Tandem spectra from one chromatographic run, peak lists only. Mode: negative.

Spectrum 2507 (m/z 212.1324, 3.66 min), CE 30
strong (>30%): 92.049 141.000 146.096 148.112
medium (5-30%): 134.026 136.042 156.011

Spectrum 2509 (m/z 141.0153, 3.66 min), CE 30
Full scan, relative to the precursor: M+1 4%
strong (>30%): 113.264 125.052

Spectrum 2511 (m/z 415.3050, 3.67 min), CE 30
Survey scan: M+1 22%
strong (>30%): 314.872
medium (5-30%): 72.973 155.843 197.132 271.030 332.883 359.992 378.863 381.136

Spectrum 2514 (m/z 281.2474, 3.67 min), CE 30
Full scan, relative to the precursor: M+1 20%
strong (>30%): 281.247
weak (<5%): 281.157 281.171 281.318

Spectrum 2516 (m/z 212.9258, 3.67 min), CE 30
strong (>30%): 147.100 149.115
medium (5-30%): 92.049 93.052 136.042 137.045 141.000 142.004 148.112 156.011 157.014

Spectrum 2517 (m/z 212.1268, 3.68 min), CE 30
strong (>30%): 92.049 141.000 146.096 148.112
medium (5-30%): 134.027 136.042 156.011

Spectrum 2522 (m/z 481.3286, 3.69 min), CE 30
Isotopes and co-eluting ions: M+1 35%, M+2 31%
strong (>30%): 101.870 118.117 140.056 203.131 391.232 408.017

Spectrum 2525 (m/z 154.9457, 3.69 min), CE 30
strong (>30%): 154.946
weak (<5%): 72.991 74.899 128.853 138.047

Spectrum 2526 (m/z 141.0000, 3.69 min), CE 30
strong (>30%): 71.044 86.339 98.954 111.303 132.199

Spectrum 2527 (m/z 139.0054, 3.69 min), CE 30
strong (>30%): 96.958
medium (5-30%): 139.005

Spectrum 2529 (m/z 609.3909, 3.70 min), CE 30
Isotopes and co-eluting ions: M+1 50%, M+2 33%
strong (>30%): 107.923 153.952 203.937 229.230 285.970 406.850 573.847

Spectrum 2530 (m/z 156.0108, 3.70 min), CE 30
strong (>30%): 92.049 156.011
weak (<5%): 78.972 79.979

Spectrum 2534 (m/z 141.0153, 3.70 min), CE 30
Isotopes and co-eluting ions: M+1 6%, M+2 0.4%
strong (>30%): 90.136 106.078 109.502 129.540

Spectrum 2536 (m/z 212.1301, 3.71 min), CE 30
strong (>30%): 92.049 141.000 146.096 148.112
medium (5-30%): 136.042 156.011
weak (<5%): 134.026

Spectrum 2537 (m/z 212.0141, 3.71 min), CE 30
strong (>30%): 92.049 141.000 146.096 148.112
medium (5-30%): 136.042 156.011 212.014
weak (<5%): 134.027

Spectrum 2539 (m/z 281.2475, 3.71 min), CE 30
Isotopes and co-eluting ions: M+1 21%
strong (>30%): 281.247
weak (<5%): 70.310

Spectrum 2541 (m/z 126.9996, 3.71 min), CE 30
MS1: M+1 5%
strong (>30%): 109.391 121.854

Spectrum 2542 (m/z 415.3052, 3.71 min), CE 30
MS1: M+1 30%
strong (>30%): 314.872 378.864
medium (5-30%): 92.046 108.097 203.126 332.884 361.912 412.245

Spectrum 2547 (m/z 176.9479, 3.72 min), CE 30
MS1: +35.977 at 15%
strong (>30%): 156.941
medium (5-30%): 94.979 158.937 176.948

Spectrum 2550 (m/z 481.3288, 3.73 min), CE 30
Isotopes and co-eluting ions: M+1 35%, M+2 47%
strong (>30%): 391.232 435.324
medium (5-30%): 72.022 176.986 326.836

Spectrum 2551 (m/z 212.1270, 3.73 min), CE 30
strong (>30%): 92.049 141.000 146.096 148.112
medium (5-30%): 136.042 156.011 212.123
weak (<5%): 93.033 134.026

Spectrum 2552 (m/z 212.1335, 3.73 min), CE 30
strong (>30%): 92.049 141.000 146.096 148.112
medium (5-30%): 134.026 136.042 156.011

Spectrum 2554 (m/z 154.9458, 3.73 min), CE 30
strong (>30%): 154.946
weak (<5%): 72.991 87.898

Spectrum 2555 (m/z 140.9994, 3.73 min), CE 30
strong (>30%): 103.162 107.808 108.323 116.573

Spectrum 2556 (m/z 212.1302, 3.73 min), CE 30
strong (>30%): 92.049 141.000 146.096 148.112
medium (5-30%): 134.026 136.042 156.011

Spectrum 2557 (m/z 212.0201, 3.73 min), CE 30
strong (>30%): 92.049 141.000 146.096 148.112
medium (5-30%): 134.026 136.042 156.011

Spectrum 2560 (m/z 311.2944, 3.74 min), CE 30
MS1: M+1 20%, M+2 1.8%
strong (>30%): 311.294
weak (<5%): 274.879

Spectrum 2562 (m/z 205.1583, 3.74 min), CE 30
strong (>30%): 205.158
weak (<5%): 75.859 93.620 102.362 104.058 127.343 134.446

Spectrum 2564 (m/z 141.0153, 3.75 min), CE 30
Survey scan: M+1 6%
strong (>30%): 80.799 101.181 113.702 114.222

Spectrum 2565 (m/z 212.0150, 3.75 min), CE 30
strong (>30%): 92.049 141.000 146.096 148.112
medium (5-30%): 136.042 156.011

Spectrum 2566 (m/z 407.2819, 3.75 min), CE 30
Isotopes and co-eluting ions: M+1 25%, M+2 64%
strong (>30%): 311.294

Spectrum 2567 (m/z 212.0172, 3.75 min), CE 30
strong (>30%): 141.000 146.096 148.111
medium (5-30%): 92.049 136.042 156.011 212.013
weak (<5%): 134.026

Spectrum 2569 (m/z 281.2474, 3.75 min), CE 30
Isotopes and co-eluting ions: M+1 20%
strong (>30%): 281.247
weak (<5%): 70.310

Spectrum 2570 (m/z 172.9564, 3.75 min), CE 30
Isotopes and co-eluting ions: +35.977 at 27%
strong (>30%): 154.946
medium (5-30%): 172.956

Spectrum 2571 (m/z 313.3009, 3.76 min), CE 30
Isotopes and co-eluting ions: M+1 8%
strong (>30%): 313.301
weak (<5%): 313.212 313.368 313.384

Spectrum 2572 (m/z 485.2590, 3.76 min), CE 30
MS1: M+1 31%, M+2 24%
strong (>30%): 154.946 172.956
medium (5-30%): 311.294

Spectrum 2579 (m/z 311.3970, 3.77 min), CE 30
strong (>30%): 311.294
weak (<5%): 311.208 311.226 311.362

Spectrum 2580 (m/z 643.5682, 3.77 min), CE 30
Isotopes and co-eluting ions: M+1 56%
strong (>30%): 311.294

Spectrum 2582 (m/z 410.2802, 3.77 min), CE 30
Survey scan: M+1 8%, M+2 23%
strong (>30%): 311.295 312.298

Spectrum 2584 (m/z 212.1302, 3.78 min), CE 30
strong (>30%): 92.049 141.000 146.096 148.112
medium (5-30%): 134.027 136.042 156.011 197.070

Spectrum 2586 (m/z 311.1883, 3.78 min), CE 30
strong (>30%): 77.821

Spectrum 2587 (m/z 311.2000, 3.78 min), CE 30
strong (>30%): 77.821

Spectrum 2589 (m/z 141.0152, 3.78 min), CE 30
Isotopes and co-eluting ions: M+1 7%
strong (>30%): 78.894 88.365 91.439 141.019

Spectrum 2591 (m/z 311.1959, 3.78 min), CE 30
strong (>30%): 197.906

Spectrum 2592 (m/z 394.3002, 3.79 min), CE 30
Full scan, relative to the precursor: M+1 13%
strong (>30%): 312.298
medium (5-30%): 311.294 394.300

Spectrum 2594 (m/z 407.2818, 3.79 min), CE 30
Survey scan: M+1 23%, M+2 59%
strong (>30%): 311.294

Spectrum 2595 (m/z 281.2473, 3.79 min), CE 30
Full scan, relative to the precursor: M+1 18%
strong (>30%): 281.247
weak (<5%): 70.310

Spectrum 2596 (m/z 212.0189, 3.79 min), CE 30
strong (>30%): 92.049 141.000 146.096 148.112
medium (5-30%): 134.026 136.042 156.011

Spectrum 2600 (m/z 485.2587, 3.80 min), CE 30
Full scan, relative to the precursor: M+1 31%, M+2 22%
strong (>30%): 154.946 172.956
medium (5-30%): 311.294

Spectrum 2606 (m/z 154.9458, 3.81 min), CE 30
strong (>30%): 154.946
weak (<5%): 72.992 131.975

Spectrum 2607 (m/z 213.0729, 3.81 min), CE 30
strong (>30%): 213.077
medium (5-30%): 149.115
weak (<5%): 92.049 93.052 136.042 137.045 141.000 142.003 147.099 156.011 157.014

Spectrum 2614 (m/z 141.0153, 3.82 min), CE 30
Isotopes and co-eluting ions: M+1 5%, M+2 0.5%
strong (>30%): 87.964 88.014 89.033 92.073 99.951 100.897 101.857 101.914 106.010 107.996 113.865 115.883 115.996 116.141 127.884 129.995 137.072 138.178

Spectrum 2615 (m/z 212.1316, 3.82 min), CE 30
strong (>30%): 92.049 141.000 146.096 148.112
medium (5-30%): 136.042 156.011

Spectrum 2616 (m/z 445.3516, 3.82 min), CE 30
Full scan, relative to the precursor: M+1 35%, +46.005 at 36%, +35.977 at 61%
strong (>30%): 445.353
medium (5-30%): 331.267 351.346
weak (<5%): 105.868 182.903 191.055 195.206

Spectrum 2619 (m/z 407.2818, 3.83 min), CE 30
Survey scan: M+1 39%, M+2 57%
strong (>30%): 311.295
weak (<5%): 201.619

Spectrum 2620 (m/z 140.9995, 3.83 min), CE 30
strong (>30%): 81.158 127.224

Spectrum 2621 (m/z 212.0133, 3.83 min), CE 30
strong (>30%): 92.049 141.000 146.096 148.112
medium (5-30%): 134.027 136.042 156.011

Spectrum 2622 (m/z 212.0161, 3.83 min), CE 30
strong (>30%): 92.049 141.000 146.096 148.112
medium (5-30%): 136.042 156.011

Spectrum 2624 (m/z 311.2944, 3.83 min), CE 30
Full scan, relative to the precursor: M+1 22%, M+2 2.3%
strong (>30%): 311.294
weak (<5%): 274.880

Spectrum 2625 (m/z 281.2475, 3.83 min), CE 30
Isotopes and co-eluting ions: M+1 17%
strong (>30%): 281.247
weak (<5%): 70.310

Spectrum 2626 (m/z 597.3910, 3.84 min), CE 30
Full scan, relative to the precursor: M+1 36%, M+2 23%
strong (>30%): 120.613 163.275 262.426 304.189 304.224 474.312

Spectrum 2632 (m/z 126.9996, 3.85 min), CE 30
strong (>30%): 74.120 123.431

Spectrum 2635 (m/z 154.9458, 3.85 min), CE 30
strong (>30%): 154.946
weak (<5%): 72.991 119.998

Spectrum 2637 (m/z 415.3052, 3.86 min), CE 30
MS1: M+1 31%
strong (>30%): 314.873
medium (5-30%): 117.847 203.120 223.017 228.102 332.882 354.867 378.865

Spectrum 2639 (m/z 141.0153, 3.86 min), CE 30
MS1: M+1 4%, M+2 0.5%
strong (>30%): 84.879 132.911

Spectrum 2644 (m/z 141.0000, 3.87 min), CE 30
strong (>30%): 102.093 131.413

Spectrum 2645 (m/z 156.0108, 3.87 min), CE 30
strong (>30%): 92.049 156.011
weak (<5%): 78.972 79.980

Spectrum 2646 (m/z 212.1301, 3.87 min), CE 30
strong (>30%): 92.049 141.000 146.096 148.112
medium (5-30%): 136.042 156.011
weak (<5%): 93.033 134.027

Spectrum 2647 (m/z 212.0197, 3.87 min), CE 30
strong (>30%): 141.000 146.096 148.112
medium (5-30%): 92.049 136.042 156.011

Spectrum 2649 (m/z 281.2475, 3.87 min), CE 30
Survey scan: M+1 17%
strong (>30%): 281.247
weak (<5%): 281.190 281.324 281.336

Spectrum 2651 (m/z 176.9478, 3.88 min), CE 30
strong (>30%): 156.941
medium (5-30%): 158.937 176.948

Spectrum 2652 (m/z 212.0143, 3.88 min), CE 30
strong (>30%): 92.049 146.096 148.112
medium (5-30%): 136.042 141.000 156.011 212.014
weak (<5%): 134.026

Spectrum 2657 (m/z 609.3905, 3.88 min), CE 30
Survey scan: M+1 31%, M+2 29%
strong (>30%): 98.935 143.170 162.794 166.967 373.739 413.243 606.480

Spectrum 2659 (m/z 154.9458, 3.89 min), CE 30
strong (>30%): 154.946
weak (<5%): 72.991 110.999

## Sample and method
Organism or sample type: Homo sapiens
Acquired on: Thermo Q Exactive Plus Orbitrap
Method: CSH, negative mode
Time: time point 8
Material: jejunum lumen supernatant
Sample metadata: factor: Time point 8
Data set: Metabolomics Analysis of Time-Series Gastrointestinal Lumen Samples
